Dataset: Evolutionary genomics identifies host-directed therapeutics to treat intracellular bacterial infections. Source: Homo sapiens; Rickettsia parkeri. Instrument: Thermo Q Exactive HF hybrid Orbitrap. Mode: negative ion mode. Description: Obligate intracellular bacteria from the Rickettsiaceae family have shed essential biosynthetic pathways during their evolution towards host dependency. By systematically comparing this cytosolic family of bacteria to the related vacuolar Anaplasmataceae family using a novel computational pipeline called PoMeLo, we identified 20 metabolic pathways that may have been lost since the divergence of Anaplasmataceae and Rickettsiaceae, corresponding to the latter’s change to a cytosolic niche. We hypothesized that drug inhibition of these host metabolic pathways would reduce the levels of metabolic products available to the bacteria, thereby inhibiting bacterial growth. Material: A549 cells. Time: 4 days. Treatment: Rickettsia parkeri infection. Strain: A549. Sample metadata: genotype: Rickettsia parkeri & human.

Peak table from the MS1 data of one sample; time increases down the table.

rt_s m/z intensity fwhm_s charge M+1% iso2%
336 453.2821 9.4e4 6 - - -
336 116.9285 5.2e5 76 - - -
336 265.0191 1.4e5 8 - - -
336 166.8331 9.3e4 12 - - -
337 214.0218 2.2e5 8 - - -
337 180.8996 2.0e5 11 - - -
337 512.2996 1.1e5 3 1 18 -
337 170.8708 1.8e5 10 - - -
337 116.9285 5.2e5 3 - - -
337 500.2789 1.0e5 3 1 32 -
337 172.8678 1.0e5 10 - - -
337 240.9109 9.5e4 16 - - -
337 61.9883 1.2e6 4 - - -
337 241.0723 1.3e5 5 2 25 -
337 193.0134 1.0e5 7 - - -
337 483.1520 9.2e4 4 1 31 -
338 436.2835 7.6e5 3 1 24 -
338 438.2995 2.5e5 4 1 24 -
338 170.9968 1.2e5 15 - - -
338 424.1551 1.1e5 3 1 26 -
338 810.5303 9.4e4 5 - - -
340 61.9883 1.1e6 3 - - -
341 277.1558 4.0e5 4 - - -
341 884.5391 1.3e5 6 - - -
341 885.5509 5.8e5 6 1 49 -
342 883.5355 2.7e5 5 - - -
343 68.9957 1.9e5 80 - - -
343 114.0560 1.5e5 6 - - -
343 61.9883 1.1e6 2 - - -
343 255.0296 1.2e5 7 - - -
343 480.3099 3.6e5 2 1 24 -
343 859.5351 2.4e5 6 - - -
343 252.0878 2.0e5 4 - - -
343 857.5196 1.3e5 5 1 55 -
343 334.1621 1.0e5 3 - - -
345 478.2942 1.3e5 3 1 27 -
345 116.9285 4.7e5 7 - - -
345 732.4832 2.1e5 4 1 56 15
345 860.5386 1.0e5 6 - - -
345 61.9883 1.2e6 2 - - -
345 104.0176 9.4e5 5 1 3 4
345 151.9845 8.3e5 5 1 3 8
345 87.0088 5.9e5 2 - - -
345 94.9950 2.3e5 54 - - -
345 810.5304 1.8e5 3 1 48 -
345 213.8953 1.2e5 5 - - -
345 90.9869 2.1e5 4 - - -
346 861.5501 1.8e5 5 1 50 26
346 812.5449 1.2e5 3 1 46 -
347 452.2787 1.9e5 3 1 20 -
347 786.5299 4.1e5 3 1 47 -
347 833.5198 2.0e5 3 - - -
348 788.5455 6.3e5 3 1 50 13
348 87.0088 5.6e5 5 - - -
348 311.1402 1.9e5 4 1 21 -
348 191.0197 1.3e5 19 - - -
348 334.9973 9.4e4 19 - - -
348 758.4985 1.9e5 3 1 48 -
348 885.5508 8.6e5 4 1 53 -
348 887.5657 8.2e5 5 1 49 -
348 760.5143 7.4e5 5 1 51 12
348 883.5352 2.2e5 3 1 50 -
348 173.9261 1.7e5 20 - - -
349 438.2991 1.0e5 3 1 26 -
350 889.5758 1.3e5 6 - - -
350 116.9285 4.4e5 4 - - -
350 91.0201 2.1e5 2 - - -
350 857.5195 1.4e5 3 1 60 -
351 859.5350 3.5e5 4 1 47 -
351 732.4830 2.8e5 3 1 41 12
351 116.9285 4.7e5 2 - - -
351 300.0775 2.3e5 3 1 12 -
351 344.1828 9.8e4 3 1 22 -
351 162.8390 1.2e6 2 - - -
351 126.9050 7.0e5 12 - - -
352 861.5504 4.4e5 3 1 51 26
352 285.0006 9.9e4 18 - - -
353 96.9696 4.5e5 51 - - -
354 87.0088 5.3e5 6 - - -
354 116.9285 4.8e5 2 - - -
354 833.5196 3.3e5 3 1 49 -
354 835.5343 1.8e5 3 1 42 15
355 126.8809 1.1e5 2 - - -
355 116.9285 5.5e5 2 - - -
355 255.8222 4.3e5 17 - - -
355 257.8192 4.2e5 10 - - -
356 94.9807 1.2e5 4 - - -
356 199.8049 1.3e5 10 - - -
357 259.8162 1.4e5 18 - - -
357 273.1456 1.6e5 3 - - -
358 197.8079 2.8e5 10 - - -
358 315.8333 1.0e5 17 - - -
358 187.8610 1.0e6 17 - - -
358 87.0088 4.6e5 8 - - -
358 195.8108 2.5e5 10 - - -
358 126.8809 1.4e5 4 - - -
359 141.8679 1.0e5 16 - - -
360 173.0454 3.1e5 7 - - -
360 61.9882 1.3e6 1 - - -
361 126.8808 1.3e5 1 - - -
361 96.9696 6.6e5 6 - - -
361 191.8551 1.0e5 17 - - -
361 240.9109 1.5e5 19 - - -
361 94.9808 1.4e5 14 - - -
362 316.1666 2.3e5 3 1 18 -
363 126.9049 5.8e5 1 - - -
363 61.9882 1.3e6 1 - - -
363 279.1481 2.7e5 4 1 13 40
363 343.0962 1.0e5 3 - - -
363 311.1590 1.5e5 4 - - -
363 164.0387 1.1e5 5 - - -
364 126.9049 6.9e5 6 - - -
364 213.8798 1.1e5 20 - - -
364 148.0073 1.6e5 9 - - -
365 189.8580 5.8e5 17 - - -
365 87.0088 4.6e5 6 - - -
365 140.9860 3.0e5 69 - - -
367 116.9285 6.0e5 12 - - -
367 170.8708 3.0e5 17 - - -
367 158.8466 2.9e5 17 - - -
367 227.1037 1.3e5 5 - - -
367 164.9569 1.1e5 17 - - -
367 161.8424 1.1e5 17 - - -
367 96.9696 7.2e5 17 - - -
367 166.8331 1.4e5 17 - - -
367 126.8809 1.5e5 5 - - -
367 258.9158 1.4e5 20 - - -
368 263.1401 2.6e5 4 1 20 -
368 300.0775 1.6e5 3 1 19 -
368 182.8965 1.0e5 21 - - -
368 172.8678 2.2e5 18 - - -
368 154.9282 1.1e5 14 - - -
368 146.9659 1.3e5 15 - - -
369 92.9280 1.3e5 14 - - -
369 116.9285 5.3e5 5 - - -
369 165.0224 2.5e5 32 - - -
369 126.8809 1.5e5 3 - - -
369 128.8780 1.2e5 16 - - -
370 180.8996 3.2e5 20 - - -
370 136.9097 1.1e5 19 - - -
370 102.9568 1.4e5 19 - - -
371 548.2494 1.1e5 2 1 36 33
371 274.0933 4.6e5 6 - - -
371 512.2727 3.6e5 2 1 27 5
371 207.0097 1.0e5 5 - - -
372 277.1557 9.8e5 4 1 17 2
372 171.0330 1.6e5 4 - - -
372 128.9595 1.3e5 35 - - -
372 441.2356 1.2e5 3 1 28 -
372 181.0618 1.2e6 4 1 9 -
372 87.0088 4.3e5 24 - - -
372 227.0674 2.8e5 4 - - -
372 316.1666 2.0e5 3 - - -
372 183.0775 1.2e5 4 - - -
373 351.1440 2.7e5 5 1 14 31
373 378.1633 1.3e5 4 - - -
373 361.1731 1.2e5 3 - - -
373 449.1429 3.2e5 4 1 17 -
373 439.1140 2.4e5 4 1 21 -
373 403.1373 1.7e5 4 1 19 -
375 381.0665 1.3e5 6 1 18 -
375 395.1703 9.4e4 6 - - -
375 135.0310 1.3e5 3 - - -
375 61.9882 9.9e5 3 - - -
375 129.9943 1.1e5 3 - - -
375 252.0384 1.0e5 3 - - -
376 330.0692 5.3e5 9 1 13 -
376 225.0195 1.3e5 3 - - -
376 557.1365 1.1e5 8 - - -
376 269.0785 9.7e4 10 - - -
376 413.0039 2.3e5 10 - - -
376 325.0321 1.7e5 10 - - -
376 227.0167 1.2e5 3 - - -
376 61.9882 1.0e6 1 - - -
377 335.0611 4.5e5 11 - - -
377 256.0988 2.6e5 4 1 15 -
378 348.1928 1.8e5 3 1 16 -
379 535.1545 5.0e5 8 1 21 -
379 571.1313 2.2e5 7 1 26 -
379 899.5063 1.8e5 3 - - -
379 135.0310 1.8e5 7 - - -
379 365.0505 2.1e5 10 - - -
379 262.1298 9.2e4 4 - - -
380 261.1279 1.6e5 4 - - -
380 606.3782 9.6e4 4 1 32 -
380 197.8078 1.0e5 8 - - -
381 499.1257 1.3e5 4 1 24 -
381 314.2086 1.0e5 3 - - -
381 61.9882 1.1e6 4 - - -
381 187.8609 6.8e5 8 - - -
381 189.8580 4.4e5 8 - - -
381 257.8192 3.3e5 8 - - -
381 91.0198 2.7e5 8 - - -
381 158.8466 2.2e5 8 - - -
381 580.3626 9.3e4 3 1 30 -
382 164.8360 1.1e6 8 - - -
382 170.9968 5.2e5 18 1 4 -
382 255.8222 3.6e5 8 - - -
382 546.2841 1.7e5 4 1 36 -
382 578.3469 1.1e5 3 1 25 -
